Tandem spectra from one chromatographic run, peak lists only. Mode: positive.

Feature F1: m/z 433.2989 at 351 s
433.300 / 100%, 229.000 / 24%, 197.011 / 17%, 267.092 / 17%, 213.006 / 15%, 283.082 / 13%, 281.107 / 11%, 194.996 / 10%, 179.000 / 9%, 210.992 / 8%

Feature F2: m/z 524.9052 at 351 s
522.599 / 100%, 523.403 / 13%, 522.664 / 9%, 77.002 / 8%, 313.296 / 8%, 331.298 / 8%, 270.310 / 6%, 522.164 / 6%, 275.101 / 6%, 377.807 / 6%

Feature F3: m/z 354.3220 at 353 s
331.302 / 100%, 313.290 / 42%, 354.322 / 41%, 332.309 / 31%, 117.072 / 21%, 75.022 / 19%, 314.298 / 18%, 76.999 / 13%, 149.103 / 13%, 289.257 / 9%

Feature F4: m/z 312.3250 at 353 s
312.324 / 100%, 149.058 / 40%, 296.297 / 6%, 309.963 / 6%, 150.084 / 5%, 272.973 / 5%, 310.200 / 5%, 155.106 / 5%, 181.059 / 5%, 135.077 / 5%

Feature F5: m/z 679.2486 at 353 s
365.137 / 100%, 337.106 / 47%, 366.136 / 24%, 338.113 / 8%, 367.142 / 4%, 677.388 / 3%, 339.105 / 3%, 661.451 / 2%, 677.463 / 2%

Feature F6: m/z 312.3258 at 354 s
312.327 / 100%, 149.057 / 24%, 242.262 / 4%, 295.204 / 4%, 211.009 / 3%, 268.111 / 3%, 288.109 / 3%, 181.082 / 3%, 123.075 / 2%, 259.118 / 2%

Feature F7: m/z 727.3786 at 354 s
337.106 / 100%, 338.105 / 40%, 339.103 / 10%, 413.277 / 7%, 680.018 / 5%, 117.087 / 4%, 724.533 / 4%, 113.093 / 4%, 541.014 / 3%, 230.119 / 3%

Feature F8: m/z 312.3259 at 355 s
312.328 / 100%, 149.059 / 35%, 225.036 / 7%, 178.997 / 7%, 235.172 / 7%, 237.112 / 7%, 163.148 / 6%, 83.080 / 5%, 200.026 / 5%, 296.288 / 4%

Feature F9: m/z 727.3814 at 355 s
337.105 / 100%, 338.108 / 15%, 478.795 / 12%, 87.040 / 11%, 686.435 / 9%, 687.448 / 9%, 387.054 / 9%, 467.148 / 8%, 203.992 / 8%, 133.098 / 8%

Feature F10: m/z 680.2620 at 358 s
365.136 / 100%, 337.105 / 60%, 366.139 / 27%, 338.110 / 8%, 367.143 / 6%, 342.110 / 3%, 243.096 / 2%, 321.113 / 2%

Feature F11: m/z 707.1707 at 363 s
707.169 / 100%, 365.137 / 53%, 366.138 / 14%, 357.068 / 12%, 373.106 / 10%, 355.064 / 6%, 356.074 / 6%, 447.113 / 5%, 372.098 / 4%, 224.066 / 4%

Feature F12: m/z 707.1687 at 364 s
707.168 / 100%, 365.137 / 22%, 373.101 / 11%, 371.101 / 7%, 366.138 / 6%, 447.115 / 6%, 372.103 / 5%, 357.076 / 5%, 337.107 / 4%, 223.067 / 4%

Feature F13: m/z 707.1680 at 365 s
707.167 / 100%, 365.137 / 55%, 366.140 / 13%, 431.091 / 10%, 447.116 / 7%, 356.068 / 6%, 373.096 / 5%, 223.063 / 5%, 299.064 / 4%, 432.088 / 4%

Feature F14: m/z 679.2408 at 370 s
365.137 / 100%, 337.106 / 58%, 366.139 / 27%, 338.105 / 23%, 367.143 / 5%, 339.107 / 3%, 677.462 / 2%, 368.150 / 2%, 113.060 / 2%

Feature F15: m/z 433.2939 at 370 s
433.299 / 100%, 213.007 / 22%, 229.004 / 17%, 267.087 / 11%, 214.985 / 10%, 198.011 / 9%, 197.005 / 9%, 247.019 / 8%, 249.079 / 7%, 283.083 / 7%

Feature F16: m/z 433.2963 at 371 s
433.300 / 100%, 229.000 / 28%, 197.010 / 20%, 281.104 / 20%, 213.003 / 18%, 214.986 / 10%, 210.990 / 9%, 267.085 / 9%, 351.189 / 9%, 247.011 / 8%

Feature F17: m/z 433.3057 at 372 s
228.995 / 100%, 213.006 / 82%, 281.108 / 78%, 198.990 / 75%, 233.000 / 58%, 194.992 / 47%, 267.092 / 45%, 229.998 / 39%, 214.983 / 37%, 197.011 / 32%

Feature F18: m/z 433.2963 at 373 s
433.298 / 100%, 281.105 / 16%, 197.007 / 15%, 213.005 / 12%, 199.008 / 11%, 229.001 / 11%, 247.010 / 11%, 214.985 / 10%, 283.086 / 9%, 375.235 / 6%

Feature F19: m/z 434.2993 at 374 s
434.301 / 100%, 197.011 / 72%, 229.002 / 67%, 267.090 / 57%, 213.003 / 48%, 179.001 / 40%, 198.986 / 35%, 283.083 / 33%, 351.181 / 29%, 194.987 / 22%

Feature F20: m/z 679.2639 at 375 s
365.136 / 100%, 337.104 / 44%, 366.141 / 21%, 367.143 / 7%, 338.102 / 6%

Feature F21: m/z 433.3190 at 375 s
210.991 / 100%, 213.006 / 82%, 267.086 / 70%, 228.997 / 66%, 194.997 / 59%, 197.014 / 59%, 180.981 / 42%, 351.167 / 42%, 281.107 / 34%, 198.992 / 33%

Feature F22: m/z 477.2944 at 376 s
365.167 / 100%, 475.395 / 64%, 421.234 / 30%, 391.302 / 17%, 253.049 / 15%, 433.310 / 15%, 173.003 / 14%, 309.112 / 12%, 477.294 / 12%, 171.007 / 12%

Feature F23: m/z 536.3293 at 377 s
477.295 / 100%, 365.166 / 99%, 421.234 / 61%, 489.801 / 53%, 422.235 / 25%, 309.111 / 20%, 426.799 / 20%, 253.038 / 19%, 381.792 / 19%, 354.813 / 18%

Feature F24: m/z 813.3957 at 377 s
337.106 / 100%, 355.070 / 28%, 338.110 / 18%, 336.184 / 8%, 299.060 / 8%, 239.093 / 7%, 381.184 / 6%, 539.045 / 5%, 356.075 / 5%, 533.260 / 5%

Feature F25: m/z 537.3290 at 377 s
489.809 / 100%, 477.296 / 84%, 365.162 / 82%, 421.231 / 45%, 507.819 / 31%, 478.296 / 26%, 381.798 / 23%, 422.234 / 21%, 499.261 / 21%, 309.096 / 19%

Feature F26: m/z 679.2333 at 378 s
365.136 / 100%, 337.105 / 44%, 366.138 / 20%, 338.110 / 10%, 367.155 / 4%, 301.120 / 2%

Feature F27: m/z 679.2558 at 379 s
365.138 / 100%, 337.104 / 57%, 366.140 / 35%, 338.111 / 11%, 367.145 / 2%

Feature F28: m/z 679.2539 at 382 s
365.136 / 100%, 337.105 / 58%, 366.137 / 28%, 338.113 / 15%, 367.142 / 5%, 339.116 / 2%

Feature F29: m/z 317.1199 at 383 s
149.056 / 100%, 317.121 / 32%, 105.030 / 11%, 194.981 / 10%, 258.162 / 9%, 244.103 / 9%, 286.065 / 8%, 188.994 / 7%, 296.876 / 7%, 185.109 / 7%

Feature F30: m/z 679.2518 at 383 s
365.137 / 100%, 337.106 / 57%, 366.141 / 19%, 338.112 / 7%, 367.144 / 3%

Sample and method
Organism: Homo sapiens
Mass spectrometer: maXis
Run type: standard
Dataset: DrugMetabolism
